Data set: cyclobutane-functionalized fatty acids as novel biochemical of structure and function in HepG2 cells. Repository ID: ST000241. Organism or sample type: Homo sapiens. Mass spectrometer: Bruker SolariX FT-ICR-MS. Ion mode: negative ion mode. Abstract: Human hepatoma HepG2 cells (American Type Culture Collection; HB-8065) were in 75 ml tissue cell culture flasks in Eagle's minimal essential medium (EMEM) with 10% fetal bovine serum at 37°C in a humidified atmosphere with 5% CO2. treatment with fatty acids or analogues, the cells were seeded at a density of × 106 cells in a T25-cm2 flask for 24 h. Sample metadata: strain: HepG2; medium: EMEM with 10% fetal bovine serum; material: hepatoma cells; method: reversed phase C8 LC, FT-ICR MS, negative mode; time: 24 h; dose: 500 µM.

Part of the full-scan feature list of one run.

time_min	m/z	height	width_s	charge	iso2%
52.04	982.100	1.2e5	35	-	-
52.18	275.047	7.9e4	14	-	-
52.22	669.055	9.7e4	4	-	-
52.47	669.057	9.7e4	17	-	-
52.58	669.057	8.4e4	20	-	-
52.73	223.036	6.6e4	13	-	-
53.13	828.082	7.9e4	8	-	-
53.15	669.058	8.2e4	5	-	-
53.15	223.036	6.0e4	14	-	-
53.39	223.036	6.0e4	23	-	-
53.95	828.085	1.2e5	9	-	-
54.01	650.155	7.7e4	5	-	-
54.22	223.036	6.4e4	19	-	-
54.42	981.096	1.1e5	12	-	-
54.74	669.057	1.1e5	26	-	-
54.88	669.055	8.4e4	8	-	-
55.43	223.036	6.6e4	13	-	-
55.57	981.097	1.7e5	77	-	-
56.09	982.101	1.1e5	8	-	-
56.15	669.057	9.7e4	19	-	-
56.18	223.036	6.4e4	21	-	-
56.45	669.058	6.6e4	4	-	-
56.58	650.248	6.8e4	7	-	-
57.11	981.098	1.3e5	28	-	-
57.42	828.084	8.7e4	13	-	-
57.50	671.079	9.5e4	10	-	-
57.57	650.201	6.7e4	9	-	-
57.69	981.097	1.3e5	19	-	-
57.79	669.058	8.7e4	17	-	-
57.84	223.036	5.6e4	8	-	-
58.11	223.036	6.7e4	21	-	-
58.24	981.098	1.1e5	7	-	-
58.33	669.057	7.1e4	9	-	-
58.36	650.317	8.3e4	6	-	-
58.39	669.086	9.6e4	6	-	-
58.62	828.084	8.0e4	8	-	-
58.81	223.036	6.9e4	19	-	-
59.00	223.036	5.7e4	27	-	-
59.03	669.058	7.9e4	8	-	-
59.41	669.057	9.3e4	18	-	-
59.59	981.097	1.3e5	27	-	-
59.62	828.083	1.0e5	6	-	-
